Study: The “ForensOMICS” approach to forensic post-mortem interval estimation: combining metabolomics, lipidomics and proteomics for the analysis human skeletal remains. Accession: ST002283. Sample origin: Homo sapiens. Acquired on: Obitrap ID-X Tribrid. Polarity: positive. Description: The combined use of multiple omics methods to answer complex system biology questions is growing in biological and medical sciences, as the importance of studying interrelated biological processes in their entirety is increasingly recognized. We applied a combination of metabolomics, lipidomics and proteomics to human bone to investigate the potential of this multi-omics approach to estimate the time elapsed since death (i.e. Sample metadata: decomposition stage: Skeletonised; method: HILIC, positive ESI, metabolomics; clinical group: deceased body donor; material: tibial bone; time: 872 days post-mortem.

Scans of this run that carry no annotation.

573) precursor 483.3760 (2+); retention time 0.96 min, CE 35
133.085 0.43 / 173.460 1.00 / 177.111 0.37 / 293.168 0.17 / 331.650 0.18 / 452.239 0.21 / 486.008 0.18 / 497.860 0.17 / 522.048 0.19 / 604.361 0.22

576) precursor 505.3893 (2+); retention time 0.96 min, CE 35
133.086 1.00 / 147.338 0.58 / 147.347 0.62 / 147.356 1.00 / 147.366 0.66 / 147.375 0.77 / 173.457 0.87 / 173.465 0.63 / 339.361 0.58 / 607.282 0.62

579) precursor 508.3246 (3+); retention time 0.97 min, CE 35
133.085 0.62 / 173.456 1.00 / 173.466 0.51 / 177.112 0.35 / 221.138 0.22 / 491.430 0.71 / 755.280 0.19 / 895.825 0.20 / 921.604 0.19 / 1372.983 0.23

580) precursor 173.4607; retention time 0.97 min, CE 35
60.108 1.00 / 66.445 0.87 / 74.478 0.96 / 87.611 0.94 / 126.077 0.99 / 127.539 0.94 / 148.067 0.99 / 162.523 0.91

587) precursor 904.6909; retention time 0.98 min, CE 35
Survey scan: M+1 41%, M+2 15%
121.987 0.56 / 133.085 1.00 / 183.784 0.56 / 221.255 0.61 / 267.106 0.64 / 280.274 0.62 / 439.071 0.76 / 492.709 0.81 / 524.046 0.68 / 658.191 0.85

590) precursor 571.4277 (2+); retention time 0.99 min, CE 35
133.085 1.00 / 173.456 0.83 / 173.466 0.30 / 177.112 0.33 / 221.138 0.25 / 281.192 0.14 / 289.511 0.17 / 436.770 0.16 / 562.153 0.17 / 563.416 0.20

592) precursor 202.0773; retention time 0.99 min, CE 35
60.024 0.03 / 83.900 0.03 / 124.941 0.03 / 165.840 0.03 / 178.843 0.03 / 202.077 1.00

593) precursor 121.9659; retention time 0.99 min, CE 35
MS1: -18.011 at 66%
94.065 1.00 / 106.956 0.62 / 110.917 0.60

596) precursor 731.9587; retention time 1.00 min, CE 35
87.044 0.35 / 89.060 0.93 / 133.086 1.00 / 177.112 0.27 / 266.235 0.33 / 274.926 0.32 / 419.746 0.26 / 472.054 0.32 / 679.204 0.34

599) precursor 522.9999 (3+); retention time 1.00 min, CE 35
133.085 0.75 / 173.462 1.00 / 177.112 0.47 / 184.939 0.20 / 199.124 0.26 / 221.137 0.21 / 495.187 0.20 / 497.050 0.20 / 618.843 0.21 / 675.579 0.24

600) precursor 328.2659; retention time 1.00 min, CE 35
75.026 0.27 / 88.018 0.16 / 89.059 0.24 / 93.036 1.00 / 98.984 0.95 / 117.072 0.41 / 207.131 0.15 / 219.963 0.19 / 246.839 0.16 / 303.075 0.16

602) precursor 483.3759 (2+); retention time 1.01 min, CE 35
133.085 1.00 / 153.200 0.40 / 173.456 0.34 / 173.463 0.42 / 177.111 0.47 / 200.486 0.37 / 283.174 0.40 / 389.423 0.34 / 475.014 0.34 / 931.099 0.40

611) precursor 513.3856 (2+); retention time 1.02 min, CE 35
133.085 0.70 / 147.348 0.58 / 147.357 0.77 / 147.366 0.54 / 147.376 0.54 / 147.384 0.46 / 173.458 1.00 / 177.111 0.65 / 352.973 0.42 / 366.832 0.44

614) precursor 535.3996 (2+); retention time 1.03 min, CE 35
133.085 0.27 / 169.084 0.12 / 173.461 1.00 / 177.111 0.14 / 272.251 0.13 / 387.095 0.12 / 471.795 0.16 / 489.805 0.14 / 579.907 0.12 / 1004.295 0.12

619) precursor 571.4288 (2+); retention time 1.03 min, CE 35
133.085 1.00 / 173.460 0.43 / 177.112 0.68 / 199.125 0.29 / 221.138 0.24 / 247.425 0.23 / 516.025 0.23 / 543.167 0.24 / 1067.438 0.24 / 1135.107 0.24

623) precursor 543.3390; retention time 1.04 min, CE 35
83.087 0.70 / 89.059 1.00 / 105.070 0.76 / 157.996 0.52 / 348.128 0.55 / 379.119 0.58 / 387.189 0.73 / 468.384 0.65 / 527.690 0.60

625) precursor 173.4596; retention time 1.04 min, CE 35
55.891 0.88 / 75.872 0.81 / 101.104 1.00 / 130.057 0.87 / 139.878 0.91

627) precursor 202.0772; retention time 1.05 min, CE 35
88.824 0.03 / 111.458 0.04 / 126.229 0.03 / 130.300 0.04 / 173.462 0.32 / 190.565 0.04 / 202.077 1.00

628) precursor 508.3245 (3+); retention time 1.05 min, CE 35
133.085 1.00 / 173.462 0.34 / 177.111 0.53 / 221.138 0.25 / 333.400 0.20 / 463.208 0.19 / 491.430 1.00 / 942.146 0.20 / 1230.361 0.20 / 1353.505 0.20

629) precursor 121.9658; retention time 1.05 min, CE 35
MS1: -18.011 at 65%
58.015 0.62 / 94.065 1.00

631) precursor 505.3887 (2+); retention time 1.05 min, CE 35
128.915 0.07 / 133.085 0.54 / 165.398 0.07 / 173.373 0.09 / 173.461 1.00 / 177.111 0.18 / 221.138 0.21 / 362.223 0.21 / 400.231 0.10 / 547.332 0.10

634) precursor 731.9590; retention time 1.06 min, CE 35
89.060 1.00 / 109.130 0.18 / 120.975 0.20 / 133.086 0.57 / 142.813 0.18 / 177.113 0.24 / 409.087 0.19 / 480.123 0.20 / 507.532 0.22 / 625.844 0.20

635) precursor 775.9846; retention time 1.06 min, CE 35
89.059 0.81 / 104.913 0.33 / 124.144 0.37 / 133.085 1.00 / 143.122 0.37 / 295.994 0.48 / 352.369 0.51 / 599.334 0.52 / 690.943 0.50 / 715.431 0.48

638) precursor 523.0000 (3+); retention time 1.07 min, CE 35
133.085 0.47 / 173.458 1.00 / 173.467 0.18 / 177.111 0.19 / 221.138 0.23 / 383.204 0.15 / 508.499 0.16 / 739.722 0.14 / 909.273 0.14 / 1167.636 0.18

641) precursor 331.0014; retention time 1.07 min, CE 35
73.446 0.13 / 98.984 1.00 / 126.229 0.14 / 147.336 0.15 / 147.344 0.22 / 147.355 0.25 / 147.365 0.20 / 147.374 0.15 / 147.384 0.14 / 173.458 0.27

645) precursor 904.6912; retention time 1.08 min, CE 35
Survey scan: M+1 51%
121.062 0.41 / 129.948 0.54 / 133.085 1.00 / 322.709 0.62 / 366.870 0.65 / 424.140 0.68 / 466.840 0.77 / 546.696 0.66 / 631.387 0.80 / 868.320 0.76

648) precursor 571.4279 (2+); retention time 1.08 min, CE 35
117.090 0.11 / 133.085 0.85 / 135.019 0.09 / 173.460 1.00 / 177.111 0.65 / 178.114 0.15 / 194.593 0.12 / 221.137 0.12 / 318.506 0.12 / 563.415 0.19

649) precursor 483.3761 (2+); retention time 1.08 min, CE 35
133.085 0.33 / 157.493 0.12 / 173.462 1.00 / 177.111 0.25 / 197.587 0.12 / 206.899 0.14 / 230.429 0.13 / 284.179 0.16 / 456.066 0.12 / 627.390 0.15

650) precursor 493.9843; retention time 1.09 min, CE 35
73.028 0.32 / 89.059 1.00 / 133.086 0.46 / 177.111 0.24

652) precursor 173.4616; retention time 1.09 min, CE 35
94.573 0.47 / 94.724 0.42 / 100.818 0.42 / 130.292 0.45 / 147.347 0.64 / 147.357 0.85 / 147.366 0.90 / 147.374 0.68 / 168.072 0.48 / 173.461 1.00

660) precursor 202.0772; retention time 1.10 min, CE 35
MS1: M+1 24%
53.719 0.03 / 55.038 0.03 / 55.810 0.03 / 75.121 0.04 / 89.823 0.03 / 123.617 0.04 / 164.640 0.03 / 173.457 0.06 / 173.464 0.03 / 202.077 1.00

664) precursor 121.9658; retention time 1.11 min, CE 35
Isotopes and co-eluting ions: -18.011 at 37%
67.931 1.00 / 73.051 0.97

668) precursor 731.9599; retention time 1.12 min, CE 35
89.057 0.30 / 89.060 1.00 / 111.859 0.30 / 133.086 0.86 / 177.113 0.36 / 221.139 0.40 / 402.155 0.28 / 542.956 0.33 / 565.380 0.27 / 627.189 0.27

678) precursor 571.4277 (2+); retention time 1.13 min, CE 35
133.085 0.69 / 168.438 0.12 / 173.461 1.00 / 177.112 0.24 / 199.124 0.12 / 336.114 0.12 / 525.277 0.12 / 676.060 0.13 / 818.221 0.13 / 954.769 0.15

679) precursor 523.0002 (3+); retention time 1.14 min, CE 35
133.085 0.33 / 173.451 0.23 / 173.461 1.00 / 177.112 0.28 / 204.772 0.11 / 221.137 0.12 / 284.027 0.13 / 426.037 0.13 / 563.141 0.12 / 876.902 0.13

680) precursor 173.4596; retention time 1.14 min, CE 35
83.927 0.83 / 100.015 0.72 / 102.854 1.00 / 159.944 1.00 / 167.198 0.75

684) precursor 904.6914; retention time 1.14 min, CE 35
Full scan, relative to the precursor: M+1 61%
157.086 0.78 / 177.111 0.79 / 218.133 0.86 / 240.135 0.92 / 254.731 0.87 / 265.019 0.80 / 284.922 0.93 / 301.128 0.85 / 304.154 0.89 / 504.234 1.00

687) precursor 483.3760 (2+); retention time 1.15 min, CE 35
133.085 1.00 / 147.343 0.44 / 147.354 0.35 / 147.362 0.54 / 173.459 0.72 / 177.112 0.55 / 283.175 0.33 / 308.553 0.33 / 386.609 0.35 / 587.223 0.36

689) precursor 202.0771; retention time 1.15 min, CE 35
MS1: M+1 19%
62.156 0.03 / 75.587 0.03 / 91.160 0.03 / 92.661 0.03 / 125.792 0.03 / 157.324 0.03 / 173.455 0.13 / 173.464 0.15 / 180.077 0.03 / 202.077 1.00

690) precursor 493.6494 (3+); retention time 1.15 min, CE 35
133.085 0.41 / 173.461 1.00 / 177.111 0.20 / 221.138 0.22 / 233.810 0.13 / 235.551 0.12 / 390.062 0.12 / 797.698 0.13 / 1053.792 0.13 / 1253.906 0.15

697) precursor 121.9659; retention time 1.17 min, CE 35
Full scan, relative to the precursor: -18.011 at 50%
71.074 0.52 / 78.869 0.60 / 80.049 0.73 / 93.057 1.00 / 94.065 0.66

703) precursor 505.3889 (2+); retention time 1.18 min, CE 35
133.085 1.00 / 147.343 0.56 / 147.353 0.98 / 147.361 0.75 / 147.371 0.61 / 173.462 0.76 / 177.112 0.93 / 185.099 0.47 / 376.707 0.46 / 975.066 0.43

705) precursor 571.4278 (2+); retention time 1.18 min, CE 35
133.085 0.56 / 173.462 1.00 / 177.112 0.32 / 199.124 0.12 / 259.774 0.09 / 592.313 0.09 / 652.413 0.11 / 721.426 0.10 / 750.821 0.10 / 914.685 0.11

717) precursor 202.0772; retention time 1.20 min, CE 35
54.454 0.03 / 55.251 0.03 / 58.390 0.03 / 62.301 0.03 / 63.744 0.03 / 66.005 0.03 / 128.290 0.03 / 173.455 0.05 / 173.463 0.09 / 202.077 1.00

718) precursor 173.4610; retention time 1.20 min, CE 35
51.624 0.76 / 66.511 0.89 / 80.396 0.97 / 89.567 0.83 / 103.042 1.00 / 112.417 0.96 / 170.228 0.94

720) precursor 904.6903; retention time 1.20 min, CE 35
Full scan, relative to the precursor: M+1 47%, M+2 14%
95.067 0.24 / 113.091 0.31 / 123.152 0.31 / 124.873 0.33 / 129.028 0.34 / 132.015 0.34 / 266.830 0.50 / 888.668 1.00

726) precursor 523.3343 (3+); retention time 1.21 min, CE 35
133.085 0.47 / 151.081 0.10 / 163.745 0.09 / 173.460 1.00 / 177.112 0.28 / 221.138 0.19 / 291.758 0.12 / 350.465 0.12 / 483.966 0.12 / 1079.589 0.15

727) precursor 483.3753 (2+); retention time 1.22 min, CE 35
133.085 0.92 / 147.344 0.56 / 147.353 1.00 / 147.363 0.89 / 147.373 0.51 / 173.457 1.00 / 242.234 0.50 / 312.628 0.45 / 466.377 0.60 / 701.571 0.52

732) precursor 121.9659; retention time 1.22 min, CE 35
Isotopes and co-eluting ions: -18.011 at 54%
69.897 0.69 / 80.049 0.72 / 94.065 1.00 / 97.126 0.61

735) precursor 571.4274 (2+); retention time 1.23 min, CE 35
133.085 1.00 / 173.457 0.96 / 173.466 0.26 / 174.852 0.20 / 177.112 0.64 / 221.137 0.20 / 405.009 0.20 / 432.543 0.20 / 535.119 0.21 / 670.249 0.20

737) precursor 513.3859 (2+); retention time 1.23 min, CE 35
133.085 0.15 / 146.810 0.10 / 159.647 0.11 / 173.460 1.00 / 237.780 0.12 / 285.229 0.11 / 534.762 0.10 / 597.096 0.11 / 777.327 0.13 / 1027.250 0.12

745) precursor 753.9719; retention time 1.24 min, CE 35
87.044 0.30 / 89.059 0.52 / 133.085 1.00 / 177.111 0.35 / 246.110 0.28 / 249.301 0.28 / 353.214 0.32 / 450.959 0.28 / 580.523 0.32 / 655.313 0.31

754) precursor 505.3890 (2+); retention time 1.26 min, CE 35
133.085 0.22 / 173.452 0.42 / 173.463 1.00 / 180.195 0.19 / 190.474 0.22 / 244.920 0.24 / 333.421 0.24 / 482.505 0.22 / 497.031 0.25 / 706.668 0.25

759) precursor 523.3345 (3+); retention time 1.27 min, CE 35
133.085 0.35 / 150.092 0.07 / 164.407 0.07 / 167.604 0.07 / 173.461 1.00 / 177.111 0.20 / 183.061 0.07 / 210.210 0.08 / 558.799 0.08 / 559.874 0.10

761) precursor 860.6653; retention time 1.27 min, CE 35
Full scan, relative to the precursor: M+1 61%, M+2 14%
91.091 0.29 / 133.086 0.66 / 139.038 0.41 / 165.972 0.45 / 183.066 0.48 / 372.861 0.53 / 454.119 0.59 / 595.749 0.66 / 788.982 0.60 / 844.636 1.00

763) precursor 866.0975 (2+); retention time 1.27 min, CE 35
147.334 0.49 / 147.342 0.58 / 147.351 0.59 / 147.359 0.89 / 147.367 0.62 / 147.375 0.48 / 173.458 1.00 / 413.671 0.45 / 913.365 0.47 / 1607.402 0.52

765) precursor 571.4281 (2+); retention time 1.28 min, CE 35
133.085 0.97 / 173.454 0.45 / 173.464 1.00 / 177.112 0.40 / 199.125 0.23 / 247.432 0.20 / 437.277 0.22 / 489.333 0.18 / 563.421 0.24 / 811.089 0.18

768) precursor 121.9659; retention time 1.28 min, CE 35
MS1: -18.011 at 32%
62.971 0.63 / 76.916 0.65 / 93.057 0.89 / 94.065 1.00

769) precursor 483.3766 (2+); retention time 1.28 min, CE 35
133.085 1.00 / 147.347 0.32 / 147.357 0.40 / 147.366 0.35 / 173.462 0.40 / 177.112 0.32 / 242.706 0.28 / 444.200 0.29 / 693.880 0.33 / 748.724 0.28

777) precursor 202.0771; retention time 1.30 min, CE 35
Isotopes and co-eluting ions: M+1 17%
108.874 0.03 / 151.819 0.03 / 165.822 0.03 / 191.855 0.03 / 202.077 1.00
